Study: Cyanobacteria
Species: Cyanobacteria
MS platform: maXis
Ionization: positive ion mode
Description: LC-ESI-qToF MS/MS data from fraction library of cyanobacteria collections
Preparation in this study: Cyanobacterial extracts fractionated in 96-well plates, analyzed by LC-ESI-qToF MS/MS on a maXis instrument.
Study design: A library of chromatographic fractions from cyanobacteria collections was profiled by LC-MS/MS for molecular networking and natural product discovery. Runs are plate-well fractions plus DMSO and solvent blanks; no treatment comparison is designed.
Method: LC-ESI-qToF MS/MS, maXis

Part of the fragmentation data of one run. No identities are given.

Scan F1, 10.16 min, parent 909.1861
285.2420 18%
335.2571 13%
414.2241 11%
469.2722 19%
575.2944 12%
631.3282 100%
632.3259 29%
633.3347 14%
681.3387 37%
682.3459 15%
747.4967 14%
748.5081 11%
906.5968 12%
907.6029 12%

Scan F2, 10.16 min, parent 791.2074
261.1413 8%
313.2728 24%
341.2707 9%
345.2039 7%
465.2444 9%
497.3066 100%
498.3130 28%
535.2862 39%
536.2919 20%
748.5153 7%
780.8719 7%
787.5680 19%
788.5679 10%
789.5029 10%

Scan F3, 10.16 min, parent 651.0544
459.2177 30%
473.2304 40%
474.2296 26%
515.2331 19%
531.2349 79%
532.2402 30%
559.2353 45%
573.2833 59%
574.2811 54%
591.2578 23%
601.2790 22%
633.3076 100%
634.3082 62%
649.4376 22%

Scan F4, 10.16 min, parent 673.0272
313.2720 38%
314.2732 33%
508.4131 40%
537.2220 100%
555.2385 29%
571.2249 34%
581.2127 56%
597.2768 36%
599.2156 27%
614.2784 25%
641.2622 27%
642.2852 24%
655.2809 32%
670.4541 27%

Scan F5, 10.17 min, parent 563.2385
121.1088 11%
145.0955 11%
147.1137 11%
161.1283 12%
261.2202 26%
277.1740 12%
285.2410 100%
286.2480 15%
333.2421 12%
335.2577 68%
545.4497 33%
546.4609 12%
547.4524 12%
561.4048 13%

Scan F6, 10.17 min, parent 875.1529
259.0784 44%
301.2102 27%
337.1727 37%
537.3003 37%
551.2789 100%
573.2665 30%
681.4174 27%
761.4846 29%
762.4775 29%
807.5190 73%
808.5225 58%
829.5004 59%
830.5009 48%
831.5021 32%

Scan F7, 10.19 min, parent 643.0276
121.1065 46%
246.1230 45%
263.2582 44%
323.1406 60%
365.1870 44%
374.2007 43%
488.3253 45%
602.3104 58%
628.5980 72%
632.2491 52%
639.4093 47%
640.4405 85%
640.9482 65%
641.4435 100%

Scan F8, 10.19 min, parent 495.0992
158.9755 60%
161.0600 66%
170.9928 60%
185.0767 70%
226.9505 100%
264.0564 59%
272.7055 80%
312.3357 62%
322.3076 60%
393.9664 64%
404.2074 72%
430.9135 56%
493.1924 56%
493.3423 100%

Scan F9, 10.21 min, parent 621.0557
146.1181 38%
250.2567 21%
262.2542 100%
263.2555 21%
281.2663 21%
460.2193 25%
461.2242 28%
561.2855 32%
562.2941 24%
593.2695 23%
602.5813 80%
603.5838 19%
619.3811 25%
619.4163 26%

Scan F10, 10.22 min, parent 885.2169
226.9568 5%
327.1530 5%
410.4700 5%
413.2658 25%
414.2153 6%
414.2706 15%
415.2173 7%
415.3160 5%
494.5704 6%
495.2981 100%
495.5655 5%
496.2993 29%
497.3081 12%
883.5173 5%

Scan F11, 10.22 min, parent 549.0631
433.2029 32%
434.2486 17%
435.2517 94%
436.2542 25%
447.2148 60%
448.2185 18%
461.2326 44%
462.2348 21%
518.2616 17%
520.2430 28%
521.2871 100%
522.2930 44%
547.2709 24%
547.3890 20%

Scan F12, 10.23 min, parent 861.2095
186.0909 14%
223.1321 17%
224.1338 7%
396.2128 11%
414.2232 81%
415.2275 23%
497.3029 10%
527.3076 27%
528.3127 10%
791.5275 100%
792.5276 39%
793.5266 15%
813.5005 17%
814.4993 11%

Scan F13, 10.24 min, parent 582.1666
149.0997 35%
214.1093 30%
231.1413 28%
233.1972 28%
243.1836 34%
262.8872 33%
265.1130 40%
279.1907 100%
282.3195 31%
341.2166 30%
447.9420 38%
493.4138 28%
539.3674 28%
580.4227 38%

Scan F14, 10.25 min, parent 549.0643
433.2021 27%
434.2060 15%
434.2472 21%
435.2516 60%
436.2541 19%
447.2142 40%
448.2193 27%
448.2578 18%
461.2321 32%
520.2440 21%
521.2892 100%
522.2927 42%
523.3007 15%
547.3893 24%

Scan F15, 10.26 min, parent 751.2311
147.1154 8%
259.2042 27%
313.2714 48%
314.2769 9%
333.2414 16%
334.2468 8%
524.3105 8%
589.4805 100%
590.4830 49%
591.4812 15%
709.3749 9%
711.3715 8%
733.5217 9%
734.5266 9%

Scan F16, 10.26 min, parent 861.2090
186.0890 10%
223.1303 16%
339.1864 9%
374.2306 9%
396.2101 35%
414.2238 100%
415.2260 32%
497.3105 14%
527.3089 36%
528.3082 14%
791.5226 80%
792.5280 42%
793.5271 10%
813.5014 9%

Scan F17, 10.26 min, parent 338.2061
114.0919 65%
114.1210 68%
128.1101 51%
153.1680 94%
154.1326 60%
159.0658 58%
167.1810 66%
170.1584 55%
254.2398 75%
279.2399 84%
303.3043 100%
321.3175 76%
322.3119 74%
322.3391 52%

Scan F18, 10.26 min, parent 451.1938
153.1409 54%
177.1178 61%
207.1859 59%
248.1691 63%
274.1501 53%
277.2529 65%
301.1513 53%
312.9057 51%
335.3271 63%
384.2077 57%
413.2741 100%
448.2841 63%
449.2440 58%
449.3578 63%

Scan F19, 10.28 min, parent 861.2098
105.0707 10%
186.0880 15%
223.1304 40%
282.2792 12%
396.2137 21%
414.2243 100%
415.2272 35%
527.3054 37%
528.3100 27%
623.2889 9%
791.5186 61%
792.5273 23%
793.5494 13%
859.5364 12%

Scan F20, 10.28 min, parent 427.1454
109.1028 42%
158.9630 20%
162.1377 27%
191.1057 21%
226.9501 59%
285.1352 24%
346.1898 21%
360.9628 21%
367.2283 24%
373.2632 20%
424.4870 54%
425.2475 100%
425.2843 23%
425.4925 34%

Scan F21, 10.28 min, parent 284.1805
98.0956 54%
111.1200 68%
130.1001 72%
137.9276 55%
159.0835 67%
178.8330 59%
190.1687 71%
212.9721 80%
223.0353 57%
223.2172 72%
265.2576 58%
266.2795 100%

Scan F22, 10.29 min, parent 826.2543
187.1129 12%
427.2653 12%
451.2627 12%
485.0020 13%
591.2941 12%
610.6162 13%
611.6292 17%
612.6306 19%
648.6400 14%
739.7633 12%
823.5046 16%
823.6259 16%
824.5831 100%
824.6957 14%

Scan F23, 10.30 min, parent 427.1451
158.9633 15%
163.0616 13%
216.1849 13%
226.9523 38%
236.8768 14%
253.0558 13%
254.1809 15%
329.1900 16%
347.7509 15%
349.3039 14%
357.1510 14%
424.4908 25%
425.2511 100%
425.4960 20%

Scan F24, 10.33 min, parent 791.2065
161.0604 11%
226.9507 22%
249.1395 10%
287.1692 10%
313.2683 19%
495.2997 19%
497.3071 33%
535.2838 17%
537.2838 18%
629.4669 16%
787.5677 21%
788.4047 12%
788.5693 31%
789.5083 100%

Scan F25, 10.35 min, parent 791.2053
226.9556 10%
301.1837 9%
309.1062 9%
315.1900 12%
497.3092 46%
498.3123 12%
535.2964 12%
627.4722 12%
787.5744 14%
787.7355 9%
788.5684 8%
788.6886 9%
788.8810 10%
789.5111 100%

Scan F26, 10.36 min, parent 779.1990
158.9687 24%
414.2274 29%
425.1797 24%
469.2716 31%
602.5357 20%
608.5311 21%
653.3835 100%
653.4658 28%
654.3859 51%
681.4084 27%
775.5175 17%
775.7238 41%
776.7169 18%
777.5750 45%

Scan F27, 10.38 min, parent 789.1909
109.1074 10%
143.0727 10%
226.7997 11%
226.9497 12%
313.2794 29%
315.1947 26%
497.3120 100%
498.3104 30%
533.2706 20%
534.2703 17%
536.2931 12%
785.5503 32%
786.5460 16%
787.5737 32%

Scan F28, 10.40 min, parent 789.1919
243.0871 13%
313.2737 29%
315.1907 49%
497.3097 100%
498.3106 46%
533.2670 42%
535.2888 12%
588.4645 13%
610.4510 15%
719.4659 35%
785.5474 20%
786.5563 20%
786.6978 16%
787.5643 31%

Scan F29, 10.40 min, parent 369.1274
106.0955 91%
165.9897 85%
173.0841 81%
185.1315 83%
185.8931 79%
232.0019 79%
235.1284 81%
268.9760 92%
283.8537 100%
299.1698 91%
309.2283 92%
310.1003 75%
321.8729 85%
340.7654 83%

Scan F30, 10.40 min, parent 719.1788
184.1796 20%
223.1757 18%
309.2494 17%
322.2122 18%
335.2578 31%
430.9103 18%
439.1833 18%
441.2418 92%
442.2494 30%
442.3001 17%
443.2640 18%
519.2917 100%
586.5099 18%
716.6406 29%
